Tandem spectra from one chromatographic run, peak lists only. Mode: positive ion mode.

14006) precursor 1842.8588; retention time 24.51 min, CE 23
1587.6212 94
1424.5750 100
1332.7574 95
1139.4451 90
1059.4575 92
1004.9261 77
855.9404 99
709.7888 89
699.0755 88
658.4850 85
608.0681 84
565.6655 85
551.7887 81
283.6440 80
273.8726 89
247.7223 74
245.4631 80
198.5183 89

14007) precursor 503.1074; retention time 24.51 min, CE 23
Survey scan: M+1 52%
415.0367 100
359.0312 57
344.9768 76
299.0614 98
281.0507 59
190.0288 50
167.0556 69
137.1325 46
127.8614 45
104.9946 42
88.0934 45

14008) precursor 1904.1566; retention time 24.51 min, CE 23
1178.3348 85
1157.6696 100
1050.7528 78
703.3422 76
296.8589 82
268.6841 72
214.7844 78

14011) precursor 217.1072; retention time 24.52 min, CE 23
217.1067 100
160.9420 19
155.0703 25
127.1112 19
100.0580 19

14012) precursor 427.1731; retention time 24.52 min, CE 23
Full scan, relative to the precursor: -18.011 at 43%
427.1725 100
292.1739 16
251.0746 17
191.8658 19
107.9189 19
50.9029 17

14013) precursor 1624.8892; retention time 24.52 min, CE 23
1211.8086 98
1113.2673 96
459.2904 96
236.9742 91
174.9615 100

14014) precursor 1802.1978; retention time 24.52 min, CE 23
1570.0701 100
996.6099 88
863.0135 85
839.3080 84
546.6736 93
213.0402 91

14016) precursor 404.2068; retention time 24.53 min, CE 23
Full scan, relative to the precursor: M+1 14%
244.2005 90
173.1488 82
147.8170 100
88.9783 94

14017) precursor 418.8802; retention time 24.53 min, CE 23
340.8833 95
97.0625 94
55.0173 100

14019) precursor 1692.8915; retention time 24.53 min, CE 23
1045.0134 52
929.8631 62
880.4538 56
702.8676 59
410.8790 58
397.2193 58
358.3408 47
349.9980 46
345.8255 49
339.6140 45
299.2095 48
202.0888 100
202.0657 79

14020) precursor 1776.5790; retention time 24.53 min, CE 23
1759.5092 63
1644.9939 64
1386.4365 71
954.4964 72
854.1479 60
482.8639 60
409.0699 62
309.7096 59
246.3406 57
202.0888 100
169.8560 60

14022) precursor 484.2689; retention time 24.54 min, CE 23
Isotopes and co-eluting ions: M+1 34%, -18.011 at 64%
484.2747 100
458.3125 39
393.7724 46
393.2220 40
208.0166 39
186.9066 41
170.0250 44
156.1685 46
125.8627 57
99.9016 44

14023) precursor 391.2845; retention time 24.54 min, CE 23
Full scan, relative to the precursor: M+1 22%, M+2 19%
268.0842 94
242.4122 84
132.0479 100
122.6467 81
98.7988 89
87.7457 87
81.3642 85
75.5608 94
62.7007 85
61.6839 99

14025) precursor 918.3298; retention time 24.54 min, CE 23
676.8021 92
507.4790 82
252.1818 100
150.1861 63

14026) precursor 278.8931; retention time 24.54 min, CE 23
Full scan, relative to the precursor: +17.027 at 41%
202.2137 100
186.9743 87
141.0678 87

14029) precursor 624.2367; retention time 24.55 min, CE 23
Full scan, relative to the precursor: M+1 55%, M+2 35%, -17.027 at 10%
422.4320 85
239.0957 100
176.1430 69
158.9440 69
106.9263 76

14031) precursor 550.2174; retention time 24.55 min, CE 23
456.5489 100
436.3242 93
249.0763 86
244.1273 85
160.0746 92

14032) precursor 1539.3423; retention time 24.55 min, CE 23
887.8455 99
262.0155 82
240.6895 80
231.2937 100

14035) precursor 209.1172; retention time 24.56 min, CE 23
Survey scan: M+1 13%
209.1171 100
135.0804 74

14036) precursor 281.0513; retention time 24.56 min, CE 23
281.0513 100
274.7137 43
194.0149 47
164.1965 38
139.1466 41
134.8884 52
104.0916 40

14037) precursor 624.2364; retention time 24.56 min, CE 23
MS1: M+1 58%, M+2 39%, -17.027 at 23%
527.7432 94
418.6837 87
405.1497 98
360.8124 83
352.0980 100
238.0312 79
210.1227 91
121.1561 92
77.0118 82

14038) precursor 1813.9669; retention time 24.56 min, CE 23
1524.8025 100
1295.8497 95
923.0182 88
434.6086 86
407.1703 82
400.0275 93
273.1320 80
240.1915 88
239.0178 99
212.9455 79
212.5511 83
192.5939 87
167.3290 74
164.3606 93

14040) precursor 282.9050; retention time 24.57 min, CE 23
156.1268 93
73.9824 100

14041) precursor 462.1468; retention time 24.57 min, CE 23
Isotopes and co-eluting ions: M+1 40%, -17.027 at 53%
242.8768 77
219.3052 80
217.5819 100
210.5880 94
136.2497 93
115.6239 85
110.3165 86
93.0826 79
88.5885 78
74.3751 86
62.8252 79
58.9057 80

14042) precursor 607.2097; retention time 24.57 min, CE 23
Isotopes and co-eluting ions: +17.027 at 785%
341.7739 99
272.8893 77
139.1045 97
74.9867 100

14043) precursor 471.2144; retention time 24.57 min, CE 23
471.2150 100
92.9597 22
82.0234 20
73.9662 24

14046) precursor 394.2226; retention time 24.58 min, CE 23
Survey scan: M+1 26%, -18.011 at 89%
330.0511 71
288.9836 78
229.7694 77
112.0240 100
64.8847 90

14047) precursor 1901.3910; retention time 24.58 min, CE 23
839.0202 62
829.6557 55
679.5721 56
547.1451 66
516.6180 56
291.2376 55
202.0889 100
175.0475 53

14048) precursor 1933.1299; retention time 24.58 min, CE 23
1630.5959 100
1017.6582 96
938.8931 90
634.1167 82
434.0114 84
391.8238 82
277.4938 87
190.1546 93

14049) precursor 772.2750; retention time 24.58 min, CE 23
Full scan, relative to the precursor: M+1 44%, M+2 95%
614.3454 90
604.4442 92
433.3571 88
369.1225 87
239.0959 90
225.0432 95
151.1705 97
107.9669 100

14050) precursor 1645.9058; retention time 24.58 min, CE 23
1584.4401 88
1463.5680 86
1207.8188 78
1132.8438 78
1081.6261 81
1062.4918 90
951.8873 84
711.0658 86
710.9362 92
704.8937 100
331.1292 88
328.8199 80
295.2671 93
161.2298 81

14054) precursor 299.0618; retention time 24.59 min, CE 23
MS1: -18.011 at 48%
168.7903 74
159.0145 91
155.0133 73
94.1167 71
74.9112 100

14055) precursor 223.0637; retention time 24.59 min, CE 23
223.0632 100
207.0328 18
141.0053 16

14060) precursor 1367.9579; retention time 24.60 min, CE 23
898.3384 56
864.6996 68
573.2144 62
263.7166 49
202.0888 100

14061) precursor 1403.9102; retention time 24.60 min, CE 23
1157.8317 85
796.9745 59
709.3053 57
604.7154 57
539.8846 62
397.4462 56
355.6812 54
319.3770 53
301.0395 52
283.9219 48
202.0887 100

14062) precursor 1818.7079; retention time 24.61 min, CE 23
1229.5071 77
1161.9281 83
1008.2177 88
822.0106 100
769.5861 70
435.6873 83
362.9325 93
321.1639 76
282.6877 77
206.0600 80
202.0658 99
180.1151 79
166.0167 83

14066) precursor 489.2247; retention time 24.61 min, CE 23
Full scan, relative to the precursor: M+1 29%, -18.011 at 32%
489.2245 100
418.9929 11
375.8286 7
121.9188 7
71.9993 7
68.0000 9

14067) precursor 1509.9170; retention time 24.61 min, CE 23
1199.9885 65
751.6290 60
506.0420 57
340.2319 54
335.4561 51
323.0687 47
225.2233 62
202.0888 100
192.0320 63
166.6193 50

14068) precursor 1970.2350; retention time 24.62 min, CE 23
733.0075 78
609.9329 57
605.3479 64
440.5552 58
429.4351 71
209.5460 62
202.0887 100
181.2225 52
174.4315 62
170.4448 62
163.2069 54
162.9543 55

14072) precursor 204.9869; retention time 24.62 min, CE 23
204.9869 100
88.9781 20
63.0434 8
61.0838 8

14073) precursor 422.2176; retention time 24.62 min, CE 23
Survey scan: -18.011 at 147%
224.0502 86
146.8930 100
102.8612 84
90.8899 88
67.0899 93

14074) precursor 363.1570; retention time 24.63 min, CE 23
363.1570 100
257.9091 19
233.0544 29
107.9910 19
105.0495 19
95.0294 21
91.9151 17
75.0451 21
63.0426 21
59.9968 20

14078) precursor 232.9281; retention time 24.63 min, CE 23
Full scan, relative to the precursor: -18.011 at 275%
181.8742 59
111.9078 57
88.9781 100

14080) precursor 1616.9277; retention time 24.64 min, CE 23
1324.3452 100
1037.0292 83
846.5943 82
521.1375 76
229.9272 89
159.4294 74

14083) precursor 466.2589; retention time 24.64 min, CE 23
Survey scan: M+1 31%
395.2526 64
356.7377 59
288.0883 61
202.0657 100
186.0139 65
104.0833 67
96.9632 60

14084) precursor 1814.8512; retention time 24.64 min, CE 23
1561.7181 100
989.6527 72
933.4794 89
356.7670 77
350.9844 75
326.2755 68
206.7646 75

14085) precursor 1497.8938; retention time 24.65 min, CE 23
1377.8447 60
799.0105 57
479.8108 50
434.0673 54
202.0888 100

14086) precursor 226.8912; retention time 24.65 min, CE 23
164.1645 84
104.0146 81
103.9650 81
90.9766 100

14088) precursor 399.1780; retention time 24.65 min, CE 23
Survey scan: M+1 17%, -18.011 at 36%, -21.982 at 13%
399.1778 100
326.0776 3
259.9532 3
250.9271 3
250.0088 3
156.0027 2
148.1884 2
74.1044 2
52.9684 2

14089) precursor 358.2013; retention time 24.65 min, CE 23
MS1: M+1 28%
358.2012 100
290.2165 84
144.2435 96
143.4120 86

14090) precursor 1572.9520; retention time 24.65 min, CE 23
774.7284 92
761.1598 100
566.7632 92
209.9060 92
154.0085 95

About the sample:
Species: Homo sapiens
Acquired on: Thermo Orbitrap Exploris 240
Strain: HFF-hTERT fibroblasts
Time: 72 hours post infection
Treatment: mock infection
Material: cultured fibroblast cells
Sample: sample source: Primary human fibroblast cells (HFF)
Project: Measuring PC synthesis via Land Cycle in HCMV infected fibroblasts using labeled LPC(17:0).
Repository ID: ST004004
